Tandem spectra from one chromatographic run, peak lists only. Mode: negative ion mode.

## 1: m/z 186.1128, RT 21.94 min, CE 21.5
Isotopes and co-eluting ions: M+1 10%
peaks = [
    (59.012, 251),
    (69.096, 5171),
    (102.859, 185),
    (125.059, 211),
    (125.096, 6279),
    (142.897, 809),
    (143.069, 259),
    (158.892, 1193),
    (169.086, 322),
    (186.113, 10000)
]

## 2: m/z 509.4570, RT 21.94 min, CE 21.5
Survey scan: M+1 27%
peaks = [
    (75.007, 10000),
    (451.453, 2190),
    (509.452, 4321)
]

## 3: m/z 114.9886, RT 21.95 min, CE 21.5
peaks = [
    (68.975, 4126),
    (68.994, 1796),
    (97.930, 1644),
    (99.924, 10000),
    (114.989, 263)
]

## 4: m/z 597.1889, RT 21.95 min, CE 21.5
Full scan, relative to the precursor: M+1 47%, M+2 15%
peaks = [
    (68.994, 381),
    (79.890, 285),
    (100.932, 1979),
    (112.984, 1125),
    (115.919, 5229),
    (116.927, 311),
    (156.194, 345),
    (158.975, 10000),
    (158.995, 410),
    (582.712, 423)
]

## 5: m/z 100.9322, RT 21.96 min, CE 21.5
peaks = [
    (83.929, 64),
    (100.932, 10000)
]

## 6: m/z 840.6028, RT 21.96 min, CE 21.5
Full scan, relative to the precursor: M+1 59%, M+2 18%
peaks = [
    (100.932, 1641),
    (115.919, 3984),
    (158.974, 10000)
]

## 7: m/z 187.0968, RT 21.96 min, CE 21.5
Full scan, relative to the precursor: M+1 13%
peaks = [
    (99.924, 264),
    (125.096, 4773),
    (126.099, 345),
    (142.897, 692),
    (143.070, 225),
    (143.898, 883),
    (158.892, 1313),
    (159.893, 1309),
    (169.086, 343),
    (187.097, 10000)
]

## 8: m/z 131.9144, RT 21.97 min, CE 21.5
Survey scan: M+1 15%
peaks = [
    (99.924, 802),
    (100.932, 577),
    (115.919, 10000)
]

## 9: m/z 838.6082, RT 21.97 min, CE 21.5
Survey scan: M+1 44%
peaks = [
    (98.938, 1796),
    (113.925, 3918),
    (156.980, 10000),
    (495.367, 212),
    (646.418, 202)
]

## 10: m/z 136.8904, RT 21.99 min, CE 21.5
peaks = [
    (50.979, 182),
    (89.018, 210),
    (93.033, 2157),
    (113.146, 200),
    (136.891, 10000)
]

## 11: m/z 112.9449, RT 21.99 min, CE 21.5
peaks = [
    (68.994, 10000)
]

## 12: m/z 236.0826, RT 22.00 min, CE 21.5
peaks = [
    (91.930, 1867),
    (103.919, 1753),
    (107.925, 909),
    (133.978, 797),
    (174.009, 2861),
    (176.024, 6900),
    (178.040, 10000),
    (203.939, 1624),
    (204.940, 1335),
    (236.083, 3359)
]

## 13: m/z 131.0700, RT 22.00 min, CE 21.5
peaks = [
    (59.012, 607),
    (85.065, 2427),
    (87.044, 8911),
    (99.924, 3799),
    (113.023, 742),
    (113.925, 10000),
    (131.070, 4155)
]

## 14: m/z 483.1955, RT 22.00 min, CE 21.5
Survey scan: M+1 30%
peaks = [
    (70.977, 4956),
    (71.065, 923),
    (100.932, 2413),
    (112.984, 1212),
    (115.919, 3191),
    (140.158, 981),
    (158.975, 10000),
    (230.161, 1002),
    (348.093, 1008)
]

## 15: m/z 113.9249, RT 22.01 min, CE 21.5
peaks = [
    (57.033, 186),
    (59.049, 216),
    (68.994, 7212),
    (69.998, 6523),
    (70.029, 189),
    (97.930, 1199),
    (113.925, 10000)
]

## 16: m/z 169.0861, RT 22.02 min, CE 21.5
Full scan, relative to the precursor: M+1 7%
peaks = [
    (71.049, 825),
    (97.065, 851),
    (125.060, 1346),
    (125.096, 10000),
    (169.086, 5586)
]

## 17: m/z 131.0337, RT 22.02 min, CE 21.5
peaks = [
    (69.033, 505),
    (85.064, 1696),
    (87.044, 5479),
    (99.924, 3596),
    (113.023, 851),
    (113.925, 10000),
    (131.034, 2576)
]

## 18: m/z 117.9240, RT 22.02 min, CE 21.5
peaks = [
    (99.924, 6250),
    (100.924, 904),
    (101.923, 226),
    (117.927, 10000)
]

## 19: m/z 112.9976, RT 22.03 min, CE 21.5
peaks = [
    (68.994, 10000)
]

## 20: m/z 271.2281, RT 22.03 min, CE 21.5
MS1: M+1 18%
peaks = [
    (83.058, 244),
    (271.228, 10000)
]

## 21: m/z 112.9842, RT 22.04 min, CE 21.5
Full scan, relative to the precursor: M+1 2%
peaks = [
    (68.994, 10000),
    (112.984, 944)
]

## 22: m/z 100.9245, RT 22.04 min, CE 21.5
peaks = [
    (99.924, 3408),
    (100.902, 60),
    (100.925, 3896),
    (100.932, 10000),
    (101.023, 65)
]

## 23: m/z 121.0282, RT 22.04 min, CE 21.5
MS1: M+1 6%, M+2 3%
peaks = [
    (85.096, 171),
    (94.028, 241),
    (107.050, 149),
    (121.028, 10000)
]

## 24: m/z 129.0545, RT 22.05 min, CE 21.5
peaks = [
    (79.073, 1777),
    (85.028, 10000),
    (99.924, 4417),
    (101.023, 2104),
    (129.054, 3799)
]

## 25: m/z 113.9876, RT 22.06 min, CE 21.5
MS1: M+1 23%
peaks = [
    (57.033, 278),
    (59.049, 350),
    (68.994, 10000),
    (69.998, 8503),
    (97.930, 1423),
    (113.988, 2124)
]

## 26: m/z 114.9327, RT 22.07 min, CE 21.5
peaks = [
    (68.994, 2465),
    (71.012, 197),
    (97.930, 830),
    (99.924, 5605),
    (114.933, 10000)
]

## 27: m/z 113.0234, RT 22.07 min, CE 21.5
peaks = [
    (68.994, 10000)
]

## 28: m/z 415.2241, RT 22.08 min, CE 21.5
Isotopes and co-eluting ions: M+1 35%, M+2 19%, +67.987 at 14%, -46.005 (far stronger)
peaks = [
    (61.660, 1148),
    (70.576, 10000),
    (90.722, 1429),
    (133.405, 1143),
    (206.942, 1337),
    (244.801, 1384),
    (353.251, 1263)
]

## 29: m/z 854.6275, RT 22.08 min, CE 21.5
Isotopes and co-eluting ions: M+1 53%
peaks = [
    (89.023, 706),
    (94.961, 620),
    (101.023, 553),
    (119.034, 746),
    (279.233, 5459),
    (367.359, 2230),
    (592.396, 679),
    (646.615, 1450),
    (808.666, 2908),
    (854.628, 10000)
]

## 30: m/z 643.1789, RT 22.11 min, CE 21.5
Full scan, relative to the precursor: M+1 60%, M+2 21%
peaks = [
    (100.932, 2729),
    (115.919, 4331),
    (136.016, 468),
    (158.974, 10000),
    (581.737, 497)
]

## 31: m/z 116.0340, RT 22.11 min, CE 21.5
peaks = [
    (70.205, 1036),
    (99.924, 10000),
    (100.924, 531)
]

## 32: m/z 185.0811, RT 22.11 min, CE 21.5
peaks = [
    (125.096, 3152),
    (138.890, 861),
    (140.899, 3608),
    (141.055, 708),
    (141.091, 10000),
    (156.894, 6919),
    (185.081, 7603)
]

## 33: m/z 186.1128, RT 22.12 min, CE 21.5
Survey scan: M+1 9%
peaks = [
    (68.891, 190),
    (71.026, 1021),
    (125.096, 6455),
    (126.099, 243),
    (142.896, 447),
    (158.080, 178),
    (158.892, 575),
    (186.113, 10000)
]

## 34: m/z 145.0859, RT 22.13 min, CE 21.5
peaks = [
    (69.005, 2605),
    (83.049, 598),
    (99.924, 580),
    (100.932, 4451),
    (101.059, 716),
    (101.932, 471),
    (115.919, 10000),
    (116.920, 1055),
    (116.927, 365),
    (145.086, 620)
]

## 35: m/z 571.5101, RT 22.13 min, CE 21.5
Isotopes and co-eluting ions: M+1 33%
peaks = [
    (70.992, 153),
    (70.995, 897),
    (245.184, 174),
    (420.191, 165),
    (527.517, 884),
    (571.510, 10000)
]

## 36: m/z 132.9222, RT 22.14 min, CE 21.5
peaks = [
    (100.932, 697),
    (115.919, 10000),
    (116.920, 522),
    (132.922, 1912)
]

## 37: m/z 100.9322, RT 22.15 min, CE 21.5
peaks = [
    (73.092, 58),
    (100.932, 10000)
]

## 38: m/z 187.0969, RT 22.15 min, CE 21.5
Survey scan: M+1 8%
peaks = [
    (99.924, 192),
    (125.096, 4761),
    (126.099, 293),
    (142.897, 226),
    (143.106, 225),
    (143.898, 370),
    (158.892, 406),
    (159.893, 460),
    (169.086, 182),
    (187.097, 10000)
]

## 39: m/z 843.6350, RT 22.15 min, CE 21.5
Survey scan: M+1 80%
peaks = [
    (135.973, 7114),
    (321.734, 7812),
    (323.104, 8984),
    (553.242, 7954),
    (748.790, 10000)
]

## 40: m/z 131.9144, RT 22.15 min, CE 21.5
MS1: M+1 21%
peaks = [
    (68.974, 3130),
    (68.978, 567),
    (99.924, 789),
    (100.932, 773),
    (115.919, 10000)
]

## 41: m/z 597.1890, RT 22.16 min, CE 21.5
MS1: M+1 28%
peaks = [
    (78.052, 434),
    (100.932, 1904),
    (112.984, 1410),
    (115.919, 4441),
    (158.974, 10000)
]

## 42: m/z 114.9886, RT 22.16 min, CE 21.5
peaks = [
    (59.012, 265),
    (68.994, 2732),
    (70.914, 1205),
    (74.938, 219),
    (86.058, 220),
    (97.930, 1196),
    (98.024, 246),
    (99.924, 10000),
    (114.988, 295)
]

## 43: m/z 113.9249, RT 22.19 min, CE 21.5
peaks = [
    (59.049, 239),
    (68.994, 8276),
    (69.998, 8032),
    (70.028, 498),
    (97.930, 1110),
    (113.925, 10000)
]

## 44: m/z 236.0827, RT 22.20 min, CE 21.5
peaks = [
    (70.976, 3557),
    (91.930, 2605),
    (103.919, 1986),
    (135.993, 823),
    (145.930, 945),
    (174.009, 2205),
    (176.024, 7109),
    (178.040, 10000),
    (203.939, 1134),
    (236.083, 2258)
]

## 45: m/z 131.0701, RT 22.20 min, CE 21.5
peaks = [
    (70.906, 5059),
    (70.910, 1284),
    (85.064, 2079),
    (87.044, 8643),
    (99.924, 4304),
    (110.115, 922),
    (110.122, 908),
    (113.925, 10000),
    (131.070, 5117)
]

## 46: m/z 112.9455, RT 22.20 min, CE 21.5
peaks = [
    (68.994, 10000)
]

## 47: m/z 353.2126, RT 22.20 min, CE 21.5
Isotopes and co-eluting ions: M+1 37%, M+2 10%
peaks = [
    (122.842, 341),
    (124.007, 389),
    (179.211, 323),
    (353.212, 10000)
]

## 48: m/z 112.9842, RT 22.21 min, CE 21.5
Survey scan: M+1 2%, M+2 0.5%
peaks = [
    (68.994, 10000),
    (112.984, 990)
]

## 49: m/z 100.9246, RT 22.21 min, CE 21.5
peaks = [
    (57.033, 153),
    (100.925, 10000)
]

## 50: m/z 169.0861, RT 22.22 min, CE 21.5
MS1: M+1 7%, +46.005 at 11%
peaks = [
    (52.925, 359),
    (53.002, 399),
    (71.049, 524),
    (96.958, 376),
    (97.064, 912),
    (125.059, 1203),
    (125.096, 10000),
    (169.086, 4612)
]

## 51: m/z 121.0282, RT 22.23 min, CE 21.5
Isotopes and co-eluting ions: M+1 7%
peaks = [
    (59.680, 183),
    (64.712, 213),
    (68.189, 186),
    (70.806, 1224),
    (86.570, 181),
    (89.716, 172),
    (93.420, 205),
    (94.028, 417),
    (116.167, 175),
    (121.028, 10000)
]

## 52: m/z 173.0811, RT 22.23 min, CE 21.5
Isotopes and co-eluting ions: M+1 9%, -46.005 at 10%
peaks = [
    (59.012, 566),
    (99.924, 594),
    (111.080, 5278),
    (115.919, 514),
    (116.927, 695),
    (127.112, 423),
    (129.091, 482),
    (129.878, 254),
    (131.081, 259),
    (173.081, 10000)
]

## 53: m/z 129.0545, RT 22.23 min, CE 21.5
peaks = [
    (85.028, 10000),
    (99.924, 6343),
    (101.023, 4026),
    (104.920, 1932)
]

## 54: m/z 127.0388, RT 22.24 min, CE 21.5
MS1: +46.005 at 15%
peaks = [
    (70.902, 4958),
    (70.906, 10000),
    (71.999, 2318),
    (72.912, 2903),
    (83.049, 8086)
]

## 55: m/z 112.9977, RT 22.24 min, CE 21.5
peaks = [
    (68.994, 10000)
]

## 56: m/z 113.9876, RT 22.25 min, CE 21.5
peaks = [
    (59.049, 375),
    (68.994, 10000),
    (69.083, 212),
    (69.998, 8780),
    (97.930, 1692),
    (107.123, 203),
    (113.987, 1417)
]

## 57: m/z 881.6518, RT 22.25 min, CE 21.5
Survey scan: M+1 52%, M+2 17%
peaks = [
    (138.939, 7979),
    (175.873, 8979),
    (206.153, 8472),
    (266.841, 10000),
    (383.341, 9448)
]

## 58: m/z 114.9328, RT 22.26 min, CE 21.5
peaks = [
    (68.994, 2170),
    (71.049, 149),
    (97.930, 887),
    (99.924, 5537),
    (114.933, 10000)
]

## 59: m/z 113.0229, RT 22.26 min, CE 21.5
peaks = [
    (68.994, 10000)
]

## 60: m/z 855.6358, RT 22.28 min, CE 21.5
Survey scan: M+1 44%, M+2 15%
peaks = [
    (96.057, 8286),
    (100.111, 7490),
    (281.134, 8120),
    (453.142, 7656),
    (493.591, 8721),
    (550.992, 8413),
    (709.146, 8535),
    (855.630, 10000)
]

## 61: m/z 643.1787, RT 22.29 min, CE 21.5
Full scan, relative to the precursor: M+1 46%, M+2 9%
peaks = [
    (100.932, 1824),
    (115.919, 4744),
    (158.975, 10000),
    (222.927, 291),
    (252.728, 247),
    (288.247, 266),
    (520.747, 266)
]

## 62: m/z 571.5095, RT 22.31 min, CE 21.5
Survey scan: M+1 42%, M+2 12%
peaks = [
    (53.929, 64),
    (70.994, 337),
    (527.521, 960),
    (571.510, 10000)
]

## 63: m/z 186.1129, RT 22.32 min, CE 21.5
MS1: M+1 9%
peaks = [
    (75.901, 167),
    (125.096, 5215),
    (127.888, 272),
    (139.888, 196),
    (142.095, 308),
    (142.122, 180),
    (142.897, 937),
    (158.892, 1195),
    (169.086, 254),
    (186.113, 10000)
]

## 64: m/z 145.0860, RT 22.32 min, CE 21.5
peaks = [
    (83.049, 464),
    (99.924, 630),
    (100.932, 6294),
    (101.059, 362),
    (101.932, 721),
    (115.919, 10000),
    (116.919, 950),
    (116.927, 455),
    (145.086, 388)
]

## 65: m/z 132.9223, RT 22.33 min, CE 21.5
peaks = [
    (100.932, 788),
    (115.919, 10000),
    (116.919, 508),
    (132.922, 2042)
]

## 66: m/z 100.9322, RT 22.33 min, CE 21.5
peaks = [
    (99.924, 2930),
    (100.925, 3286),
    (100.932, 10000),
    (100.966, 88)
]

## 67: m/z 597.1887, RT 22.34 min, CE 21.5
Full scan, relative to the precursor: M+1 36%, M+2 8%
peaks = [
    (51.012, 225),
    (100.932, 1731),
    (112.984, 1462),
    (115.919, 4236),
    (158.974, 10000),
    (457.537, 293),
    (503.126, 276)
]

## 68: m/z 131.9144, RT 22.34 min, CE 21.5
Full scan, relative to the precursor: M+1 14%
peaks = [
    (99.924, 758),
    (100.932, 509),
    (115.919, 10000)
]

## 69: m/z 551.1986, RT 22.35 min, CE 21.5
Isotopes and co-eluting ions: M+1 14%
peaks = [
    (52.986, 205),
    (57.931, 211),
    (66.037, 211),
    (68.994, 1041),
    (79.982, 226),
    (112.984, 10000),
    (121.159, 223),
    (256.043, 349),
    (390.949, 245),
    (424.365, 243)
]

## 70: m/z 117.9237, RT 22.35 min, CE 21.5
peaks = [
    (99.924, 6572),
    (100.924, 1013),
    (101.923, 266),
    (117.927, 10000)
]

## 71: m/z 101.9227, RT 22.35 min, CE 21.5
peaks = [
    (57.033, 379),
    (64.049, 212),
    (99.924, 10000),
    (101.923, 7065)
]

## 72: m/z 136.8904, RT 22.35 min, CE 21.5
peaks = [
    (93.033, 2854),
    (105.122, 290),
    (108.912, 291),
    (136.891, 10000)
]

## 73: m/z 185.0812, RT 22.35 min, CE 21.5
peaks = [
    (52.996, 649),
    (68.008, 662),
    (123.080, 1614),
    (125.096, 2905),
    (139.888, 762),
    (140.899, 7549),
    (141.055, 652),
    (141.091, 8369),
    (156.894, 10000),
    (185.081, 6406)
]

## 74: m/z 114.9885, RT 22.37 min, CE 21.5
peaks = [
    (68.994, 2334),
    (69.967, 1605),
    (97.930, 1648),
    (99.924, 10000),
    (114.988, 288)
]

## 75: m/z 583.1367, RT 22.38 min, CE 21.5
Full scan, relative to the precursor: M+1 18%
peaks = [
    (100.932, 2466),
    (115.919, 6987),
    (117.925, 1625),
    (144.922, 10000),
    (344.104, 2079)
]

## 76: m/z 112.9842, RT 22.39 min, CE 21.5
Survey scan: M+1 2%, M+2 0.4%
peaks = [
    (68.994, 10000),
    (112.984, 934)
]

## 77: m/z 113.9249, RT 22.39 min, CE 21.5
peaks = [
    (57.033, 203),
    (59.049, 271),
    (68.994, 6201),
    (69.998, 5396),
    (97.930, 900),
    (113.925, 10000)
]

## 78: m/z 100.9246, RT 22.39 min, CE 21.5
peaks = [
    (99.924, 3408),
    (100.925, 3899),
    (100.932, 10000),
    (101.023, 54)
]

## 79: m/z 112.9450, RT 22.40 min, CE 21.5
peaks = [
    (68.994, 10000)
]

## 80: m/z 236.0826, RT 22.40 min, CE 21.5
peaks = [
    (91.930, 2834),
    (103.919, 1718),
    (107.925, 1230),
    (145.930, 1198),
    (174.009, 3252),
    (176.024, 8105),
    (178.040, 10000),
    (190.929, 1232),
    (204.940, 2070),
    (236.084, 2517)
]

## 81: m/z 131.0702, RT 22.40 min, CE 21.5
peaks = [
    (71.063, 1561),
    (71.067, 1196),
    (85.064, 1750),
    (87.044, 4202),
    (98.938, 538),
    (99.924, 4346),
    (113.023, 622),
    (113.925, 10000),
    (117.949, 501),
    (131.069, 2693)
]

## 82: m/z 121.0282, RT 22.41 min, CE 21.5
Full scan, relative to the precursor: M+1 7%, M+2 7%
peaks = [
    (74.008, 162),
    (94.028, 251),
    (109.146, 162),
    (121.028, 10000)
]

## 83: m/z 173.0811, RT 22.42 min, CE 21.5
peaks = [
    (59.012, 850),
    (99.924, 1414),
    (111.080, 5269),
    (115.919, 1131),
    (116.927, 1056),
    (127.111, 345),
    (129.054, 624),
    (129.091, 425),
    (129.878, 664),
    (173.081, 10000)
]

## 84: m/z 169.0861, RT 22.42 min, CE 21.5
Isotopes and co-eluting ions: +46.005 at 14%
peaks = [
    (71.049, 891),
    (97.065, 384),
    (123.080, 489),
    (125.059, 760),
    (125.096, 10000),
    (169.086, 3813)
]

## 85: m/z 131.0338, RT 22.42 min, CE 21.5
peaks = [
    (59.012, 643),
    (70.959, 823),
    (70.963, 2388),
    (85.064, 986),
    (87.044, 4978),
    (99.924, 2847),
    (113.925, 10000),
    (131.034, 2063)
]

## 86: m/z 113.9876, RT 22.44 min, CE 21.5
peaks = [
    (57.033, 231),
    (59.049, 326),
    (68.994, 10000),
    (69.998, 8693),
    (97.930, 1635),
    (113.988, 1784)
]

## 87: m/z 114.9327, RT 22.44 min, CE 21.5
peaks = [
    (68.994, 2150),
    (69.997, 126),
    (71.049, 128),
    (74.908, 126),
    (97.930, 898),
    (99.924, 5938),
    (114.933, 10000)
]

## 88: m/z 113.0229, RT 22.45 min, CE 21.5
peaks = [
    (68.994, 10000)
]

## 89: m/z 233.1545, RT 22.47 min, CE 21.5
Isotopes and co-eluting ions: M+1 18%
peaks = [
    (53.004, 98),
    (67.971, 73),
    (83.048, 109),
    (97.064, 110),
    (129.017, 85),
    (159.065, 169),
    (188.942, 308),
    (201.941, 145),
    (227.255, 82),
    (233.154, 10000)
]

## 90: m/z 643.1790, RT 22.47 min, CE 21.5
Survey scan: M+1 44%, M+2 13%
peaks = [
    (69.021, 4578),
    (69.026, 1508),
    (100.932, 2112),
    (115.919, 4788),
    (158.974, 10000),
    (193.123, 219),
    (207.953, 224)
]

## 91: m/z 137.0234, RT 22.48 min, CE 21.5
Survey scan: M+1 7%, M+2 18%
peaks = [
    (93.033, 9222),
    (108.020, 1665),
    (137.023, 10000)
]

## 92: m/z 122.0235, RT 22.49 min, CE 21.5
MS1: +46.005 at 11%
peaks = [
    (52.081, 646),
    (94.028, 3960),
    (122.023, 10000)
]

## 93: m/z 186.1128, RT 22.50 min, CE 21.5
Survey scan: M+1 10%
peaks = [
    (59.012, 202),
    (97.064, 256),
    (101.950, 204),
    (125.096, 5635),
    (141.904, 240),
    (142.095, 212),
    (142.897, 844),
    (158.892, 1273),
    (169.085, 263),
    (186.113, 10000)
]

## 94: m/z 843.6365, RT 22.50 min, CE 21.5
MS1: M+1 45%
peaks = [
    (73.950, 3323),
    (115.919, 3875),
    (158.974, 10000),
    (255.232, 3323),
    (599.025, 4097),
    (813.739, 4370)
]

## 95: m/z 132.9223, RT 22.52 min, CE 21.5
peaks = [
    (100.932, 769),
    (115.919, 10000),
    (116.919, 379),
    (132.922, 2131)
]

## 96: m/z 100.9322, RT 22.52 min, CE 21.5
peaks = [
    (83.929, 51),
    (100.932, 10000)
]

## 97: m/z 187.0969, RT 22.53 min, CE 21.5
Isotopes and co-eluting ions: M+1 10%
peaks = [
    (68.974, 2233),
    (68.978, 1067),
    (99.924, 334),
    (125.096, 4851),
    (126.099, 278),
    (142.897, 709),
    (143.898, 727),
    (158.892, 984),
    (159.893, 1427),
    (187.097, 10000)
]

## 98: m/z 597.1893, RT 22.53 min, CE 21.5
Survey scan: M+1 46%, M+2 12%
peaks = [
    (89.904, 280),
    (100.932, 2003),
    (112.984, 1165),
    (115.919, 5371),
    (134.848, 274),
    (158.974, 10000),
    (185.950, 278),
    (229.782, 273),
    (271.152, 343),
    (500.826, 286)
]

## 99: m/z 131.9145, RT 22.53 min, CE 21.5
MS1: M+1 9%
peaks = [
    (97.268, 349),
    (99.924, 966),
    (100.932, 524),
    (115.919, 10000)
]

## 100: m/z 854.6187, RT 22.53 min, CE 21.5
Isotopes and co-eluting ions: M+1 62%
peaks = [
    (100.932, 1375),
    (115.919, 3599),
    (158.974, 10000)
]

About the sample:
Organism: Solanum lycopersicum
Mass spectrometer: Thermo Q Exactive Plus Orbitrap
Preparation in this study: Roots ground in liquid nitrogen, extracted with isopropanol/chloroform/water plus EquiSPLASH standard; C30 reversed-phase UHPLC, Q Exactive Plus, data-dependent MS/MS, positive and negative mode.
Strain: Moneymaker
Extract: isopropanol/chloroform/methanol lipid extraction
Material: roots
Method: C30 reversed phase, negative mode
Treatment: hypoxia (48 h waterlogging)
Study: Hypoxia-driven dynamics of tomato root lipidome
